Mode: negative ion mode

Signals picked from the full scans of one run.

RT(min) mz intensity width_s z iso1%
11.69 160.908 7.1e0 5 - -
11.69 135.901 6.1e0 5 - -
11.69 110.947 6.1e0 4 - -
11.70 118.991 1.1e1 10 - -
11.71 815.484 1.6e1 4 - -
11.71 145.931 1.2e1 4 - -
11.71 178.978 1.1e1 5 - -
11.71 217.856 7.1e0 4 - -
11.71 176.860 7.1e0 5 - -
11.72 134.987 1.8e1 3 - -
11.72 125.877 7.6e0 9 - -
11.73 127.930 5.1e0 5 - -
11.74 174.869 1.6e1 11 - -
11.75 114.936 2.1e1 12 - -
11.75 189.865 9.1e0 5 - -
11.76 299.080 9.1e0 4 - -
11.76 217.850 6.3e0 5 - -
11.77 155.860 4.2e0 7 - -
11.78 815.488 1.5e1 14 - -
11.78 183.010 1.3e1 11 - -
11.79 113.931 5.1e0 4 - -
11.79 170.864 5.1e0 2 - -
11.80 100.934 4.9e1 4 - -
11.80 101.929 1.7e1 5 - -
11.80 206.972 2.4e1 6 - -
11.80 162.987 1.7e1 6 - -
11.80 713.163 3.0e0 5 - -
11.81 117.929 4.3e1 43 - -
11.81 199.857 1.7e1 5 - -
11.82 137.008 3.3e1 20 - -
11.82 125.930 3.2e1 12 - -
11.82 127.936 8.1e0 4 - -
11.82 118.995 8.1e0 4 - -
11.82 110.951 4.1e0 4 - -
11.82 165.903 4.1e0 6 - -
11.83 485.269 2.0e1 8 - -
11.83 173.868 1.3e1 7 - -
11.84 743.487 9.1e0 4 - -
11.84 707.506 5.0e0 5 - -
11.86 114.934 1.7e1 6 - -
11.86 125.873 9.1e0 2 - -
11.86 113.927 8.1e0 6 - -
11.86 126.937 7.1e0 6 - -
11.87 265.145 3.5e1 6 - -
11.87 144.922 3.3e1 13 - -
11.87 102.948 2.8e1 24 - -
11.87 145.930 1.6e1 11 - -
11.89 206.973 2.2e1 6 - -
11.89 135.904 4.4e0 5 - -
11.89 713.158 4.1e0 5 - -
11.90 173.876 1.2e1 3 - -
11.90 134.992 1.0e1 9 - -
11.90 143.989 6.1e0 7 - -
11.90 129.937 5.1e0 5 - -
11.91 134.896 2.0e1 12 - -
11.91 162.983 1.7e1 5 - -
11.91 172.861 1.4e1 6 - -
11.92 111.940 3.0e0 5 - -
11.93 683.472 1.3e1 5 - -
11.94 101.932 1.3e1 10 - -
11.94 141.925 6.1e0 6 - -
11.94 142.920 6.0e0 7 - -
11.95 273.800 5.1e0 5 - -
11.96 146.937 1.5e1 4 - -
11.96 187.979 5.1e0 8 - -
11.97 173.870 1.3e1 5 - -
11.97 200.866 1.1e1 2 - -
11.98 103.920 1.3e1 11 - -
11.98 190.927 7.1e0 4 - -
11.98 129.930 5.1e0 7 - -
11.98 135.893 4.1e0 6 - -
11.99 137.007 3.4e1 9 - -
11.99 206.968 2.1e1 5 - -
12.02 114.941 1.6e1 7 - -
12.02 743.469 1.3e1 4 - -
12.02 270.867 7.1e0 3 - -
12.02 125.874 7.1e0 5 - -
12.02 199.853 2.1e1 14 - -
12.02 146.934 1.8e1 4 - -
12.02 165.904 8.6e0 3 - -
12.02 129.930 5.1e0 7 - -
12.03 200.861 1.6e1 6 - -
12.04 172.867 1.3e1 4 - -
12.04 197.862 6.1e0 4 - -
12.05 476.195 8.1e0 9 - -
12.05 183.019 7.1e0 4 - -
12.07 485.280 2.4e1 7 1 36
12.07 178.976 1.2e1 8 - -
12.07 113.925 5.1e0 7 - -
12.07 985.439 4.1e0 4 - -
12.08 144.924 3.2e1 15 - -
12.08 187.846 1.3e1 3 - -
12.08 118.997 6.9e0 4 - -
12.09 217.870 6.9e0 4 - -
12.10 486.287 1.1e1 4 - -
12.12 313.097 3.3e1 8 - -
12.12 162.984 1.7e1 6 - -
12.12 145.923 1.2e1 5 - -
12.13 174.866 1.6e1 12 - -
12.13 114.939 2.3e1 5 - -
12.13 134.896 2.2e1 13 - -
12.13 136.893 7.7e0 4 - -
12.14 815.475 1.4e1 5 - -
12.14 190.921 6.1e0 4 - -
12.15 683.454 1.6e1 4 - -
12.16 118.994 8.8e0 4 - -
12.16 198.876 5.1e0 4 - -
12.17 102.951 2.0e1 12 - -
12.17 134.990 1.8e1 4 - -
12.17 103.923 1.2e1 5 - -
12.17 112.986 1.1e1 18 - -
12.18 743.480 6.1e0 3 - -
12.18 118.012 3.0e0 4 - -
12.19 445.236 1.8e1 5 - -
12.20 187.981 7.5e0 6 - -
12.21 114.934 1.7e1 14 - -
12.21 707.442 1.4e1 6 - -
12.21 681.417 1.0e1 3 - -
12.22 102.950 2.7e1 7 - -
12.23 183.012 9.1e0 5 - -
12.23 143.988 5.1e0 6 - -
12.24 457.796 4.1e0 4 - -
12.24 485.286 2.6e1 8 - -
12.24 110.948 6.1e0 6 - -
12.25 199.846 1.9e1 4 - -
12.26 125.930 3.1e1 39 1 16
12.26 118.933 1.5e1 4 - -
12.26 200.859 1.4e1 8 - -
12.26 136.891 1.2e1 7 - -
12.26 315.100 1.1e1 4 - -
12.27 178.976 9.1e0 5 - -
12.27 103.919 9.1e0 3 - -
12.27 190.918 5.1e0 3 - -
12.28 313.093 5.3e1 5 - -
12.28 741.473 3.0e1 11 - -
12.28 173.871 1.6e1 6 - -
12.29 485.278 2.6e1 5 - -
12.30 313.098 5.5e1 11 - -
12.30 197.858 5.1e0 4 - -
12.32 172.863 1.7e1 6 - -
12.32 135.903 8.1e0 8 - -
12.32 681.481 7.2e0 4 - -
12.33 145.926 1.5e1 4 - -
12.33 272.787 1.3e1 3 - -
12.33 187.989 8.1e0 3 - -
12.34 206.971 2.1e1 14 - -
12.34 190.922 7.1e0 5 - -
12.35 741.460 2.9e1 7 1 52
12.35 183.010 1.1e1 4 - -
12.35 117.926 3.0e1 2 - -
12.35 126.928 7.1e0 7 - -
12.37 144.924 3.2e1 14 - -
12.37 683.456 1.4e1 2 - -
12.37 101.926 1.2e1 3 - -
12.39 311.168 3.7e1 8 - -
12.39 272.790 1.1e1 3 - -
12.39 187.846 1.0e1 8 - -
12.39 513.030 6.1e0 3 - -
12.40 137.010 3.6e1 28 - -
12.40 174.868 1.7e1 7 - -
12.40 118.930 1.6e1 8 - -
12.40 125.874 1.0e1 9 - -
12.40 486.277 6.1e0 3 - -
12.41 101.934 1.7e1 11 - -
12.41 156.871 6.1e0 3 - -
12.41 109.938 5.1e0 4 - -
12.42 485.272 3.3e1 7 - -
12.42 144.920 2.8e1 4 - -
12.42 187.975 8.4e0 4 - -
12.43 136.897 1.1e1 6 - -
12.45 141.929 6.1e0 5 - -
12.46 743.454 1.0e1 5 - -
12.46 117.930 3.9e1 8 - -
12.46 134.987 1.2e1 6 - -
12.47 683.456 2.2e1 7 - -
12.47 162.981 1.7e1 7 - -
12.47 173.930 9.2e0 2 - -
12.48 178.982 1.1e1 3 - -
12.48 816.495 1.1e1 5 - -
12.49 145.934 1.2e1 4 - -
12.49 378.752 3.0e0 6 - -
12.50 125.928 3.5e1 6 - -
12.50 112.982 1.1e1 13 - -
12.50 344.855 6.1e0 6 - -
12.51 118.926 1.2e1 3 - -
12.52 172.867 1.3e1 3 - -
12.52 146.935 1.2e1 6 - -
12.52 216.859 1.0e1 5 - -
12.52 313.096 6.1e1 12 - -
12.52 190.927 9.1e0 4 - -
12.53 311.169 4.2e1 8 - -
12.53 743.479 1.2e1 4 - -
12.53 184.861 7.1e0 4 - -
12.53 123.902 5.1e0 6 - -
12.54 125.872 4.1e0 4 - -
12.55 709.477 7.1e0 4 - -
12.56 129.931 5.8e0 5 - -
12.56 542.707 5.1e0 3 - -
12.59 742.456 1.6e1 4 - -
12.59 127.940 8.6e0 4 - -
12.59 113.925 8.1e0 10 - -
12.59 518.987 6.1e0 5 - -
12.59 173.925 5.1e0 5 - -
12.61 216.860 1.3e1 3 - -
12.61 134.986 1.1e1 4 - -
12.61 312.168 1.0e1 5 - -
12.61 173.871 8.3e0 4 - -
12.62 127.935 8.1e0 7 - -
12.62 198.870 5.9e0 6 - -
12.63 445.233 2.8e1 10 - -
12.63 145.928 1.3e1 10 - -
12.63 118.938 1.0e1 5 - -
12.65 313.096 6.0e1 3 - -
12.65 172.865 2.0e1 2 - -
12.65 206.973 1.8e1 6 - -
12.65 103.922 7.1e0 5 - -
12.65 176.860 4.1e0 4 - -
12.66 174.869 1.9e1 7 - -
12.67 1023.389 3.0e0 4 - -
12.68 311.168 4.9e1 15 - -
12.68 123.903 8.1e0 5 - -
12.68 129.932 6.7e0 5 - -
12.68 861.543 3.0e0 6 - -
12.68 199.851 1.8e1 5 - -
12.68 118.930 1.5e1 7 - -
12.68 279.161 6.1e0 6 - -
12.69 112.985 1.1e1 7 - -
12.69 113.932 9.1e0 7 - -
12.69 109.943 6.1e0 5 - -
12.69 110.944 3.0e0 4 - -
12.70 144.924 3.9e1 21 - -
12.70 137.009 3.6e1 23 - -
12.70 206.977 1.4e1 3 - -
12.71 102.948 2.7e1 5 - -
12.71 174.863 1.8e1 6 - -
12.72 430.803 4.1e0 6 - -
12.73 683.461 1.9e1 8 - -
12.73 187.974 9.5e0 5 - -
12.74 815.481 1.5e1 4 - -
12.74 171.866 4.1e0 4 - -
12.74 162.985 1.4e1 7 - -
12.74 127.932 8.1e0 4 - -
12.76 741.467 3.9e1 14 - -
12.76 685.481 1.3e1 7 - -
12.76 145.922 8.9e0 4 - -
12.76 487.282 8.1e0 5 - -
12.78 206.970 1.8e1 9 - -
12.78 418.992 4.1e0 4 - -
12.79 117.929 3.8e1 38 - -
12.79 272.789 1.5e1 6 - -
12.79 486.280 2.0e1 7 - -
12.79 126.928 5.1e0 4 - -
12.80 114.935 2.9e1 6 - -
12.80 101.936 1.6e1 9 - -
12.80 183.011 7.1e0 4 - -
12.82 125.929 3.6e1 39 - -
12.82 199.854 1.7e1 4 - -
12.82 174.868 1.7e1 14 - -
12.82 113.928 1.1e1 15 - -
12.83 112.984 1.6e1 10 - -
12.83 482.266 3.0e0 4 - -
12.84 134.895 2.4e1 4 - -
12.84 206.977 1.6e1 3 - -
12.84 309.175 1.2e1 3 - -
12.84 743.491 9.1e0 5 - -
12.84 445.228 1.2e1 6 - -
12.84 176.854 7.4e0 6 - -
12.85 128.932 8.5e0 5 - -
12.85 265.146 6.1e0 3 - -
12.87 637.158 7.1e0 4 - -
12.87 126.930 6.1e0 4 - -
12.87 744.490 5.1e0 4 - -
12.89 311.170 4.4e1 13 - -
12.89 172.867 1.3e1 4 - -
12.89 217.854 9.7e0 3 - -
12.89 118.992 7.1e0 10 - -
12.89 110.946 6.7e0 4 - -
12.90 146.936 1.2e1 9 - -
12.90 279.167 8.1e0 4 - -
12.90 446.238 6.1e0 4 - -
12.90 186.869 3.0e0 3 - -
12.90 199.848 2.1e1 5 - -
12.90 162.987 1.6e1 3 - -
12.90 178.974 7.1e0 7 - -
12.91 118.926 1.4e1 4 - -
12.91 713.165 6.1e0 4 - -
12.92 487.302 6.3e0 4 - -
12.92 655.405 4.1e0 5 - -
12.93 114.938 2.2e1 3 - -
12.93 300.875 8.1e0 4 - -
12.93 293.188 5.1e0 5 - -
12.94 101.932 1.2e1 7 - -
12.94 136.893 6.1e0 4 - -
12.94 316.787 4.1e0 4 - -
12.95 683.458 2.4e1 6 - -
12.95 741.460 3.5e1 6 - -
12.95 123.901 6.1e0 6 - -
12.96 815.492 2.5e1 10 - -
12.96 199.855 2.3e1 6 - -
12.96 681.449 1.0e1 4 - -
12.97 486.283 2.9e1 6 - -
12.97 200.863 1.5e1 6 - -
12.98 311.165 4.5e1 4 - -
12.98 134.988 1.1e1 7 - -
12.99 102.947 2.1e1 11 - -
12.99 134.895 1.8e1 8 - -
12.99 129.935 7.0e0 12 - -
13.00 312.163 7.1e0 4 - -
13.01 112.990 1.5e1 7 - -
13.01 216.849 1.4e1 7 - -
13.01 145.928 1.3e1 9 - -
13.01 198.874 5.1e0 3 - -
13.02 114.936 2.4e1 25 - -
13.02 309.172 1.2e1 5 - -
13.02 183.863 4.1e0 7 - -
13.02 168.985 3.0e0 4 - -
13.02 635.338 3.0e0 5 - -
13.03 309.178 1.9e1 7 - -
13.03 684.443 1.3e1 3 - -
13.03 715.409 9.3e0 4 - -
13.03 118.993 7.1e0 6 - -
13.03 123.910 4.1e0 7 - -
13.04 144.923 3.8e1 8 - -
13.06 141.928 8.1e0 7 - -
13.06 190.917 4.9e0 3 - -
13.06 493.235 3.0e0 3 - -
13.06 263.165 1.7e1 3 - -
13.06 707.483 1.3e1 6 - -
13.06 162.980 6.2e0 4 - -
13.06 789.444 5.1e0 6 - -
13.07 206.975 1.6e1 2 - -
13.07 183.013 1.0e1 5 - -
13.07 197.867 5.1e0 5 - -
13.08 299.255 1.8e1 3 - -
13.08 104.932 6.1e0 3 - -
13.09 675.395 7.1e0 5 - -
13.10 118.930 1.5e1 8 - -
13.11 707.448 2.0e1 7 - -
13.11 518.961 9.7e0 6 - -
13.11 123.910 4.1e0 7 - -
13.11 192.933 4.1e0 5 - -
13.12 683.470 2.7e1 6 - -
13.13 487.290 7.8e0 4 - -
13.14 313.090 1.4e1 5 - -
13.15 311.167 3.3e1 10 - -
13.15 178.973 7.1e0 8 - -
13.16 741.463 4.9e1 27 1 46
13.17 174.867 1.8e1 5 - -
13.17 216.858 1.5e1 8 - -
13.19 683.459 2.5e1 6 - -
13.19 101.933 2.2e1 10 - -
13.19 136.898 1.1e1 9 - -
13.20 134.989 7.1e0 5 - -
13.20 925.211 6.1e0 4 - -
13.20 201.847 5.1e0 4 - -
13.21 816.487 1.4e1 13 - -
13.22 486.283 3.5e1 14 - -
13.22 126.931 6.1e0 7 - -
13.23 206.972 1.8e1 6 - -
13.24 112.987 1.2e1 11 - -
13.24 145.931 1.0e1 3 - -
13.24 176.857 6.1e0 4 - -
13.25 743.467 1.7e1 4 - -
13.26 117.930 3.7e1 10 - -
13.27 300.872 5.1e0 5 - -
13.27 109.943 4.1e0 4 - -
13.28 172.866 1.2e1 3 - -
13.28 134.895 2.3e1 10 - -
13.28 154.945 8.1e0 4 - -
13.28 127.933 7.8e0 6 - -
13.28 187.852 7.1e0 4 - -
13.29 162.986 8.1e0 5 - -
13.29 134.987 7.7e0 3 - -
13.31 199.852 2.7e1 8 - -
13.31 708.455 1.1e1 3 - -
13.33 742.459 2.4e1 6 - -
13.33 101.936 1.9e1 5 - -
13.34 309.172 1.3e1 6 - -
13.34 118.899 6.2e0 3 - -
13.34 112.987 1.3e1 6 - -
13.34 146.936 1.3e1 9 - -
13.34 684.482 1.0e1 6 - -
13.35 815.490 2.1e1 12 - -
13.37 831.513 1.1e1 7 - -
13.37 162.988 1.0e1 8 - -
13.38 134.992 6.2e0 3 - -
13.39 199.855 2.5e1 6 - -
13.39 833.491 1.1e1 7 - -
13.39 113.925 1.1e1 8 - -
13.39 641.412 8.1e0 4 - -
13.40 173.871 1.0e1 4 - -
13.40 465.340 9.9e0 5 - -
13.42 708.449 1.4e1 7 - -
13.42 183.016 9.1e0 5 - -
13.43 200.863 1.6e1 5 - -
13.43 487.278 1.1e1 3 - -
13.44 742.480 2.5e1 6 - -
13.44 709.481 2.0e1 4 - -
13.45 101.935 1.6e1 4 - -
13.45 128.931 1.2e1 4 - -
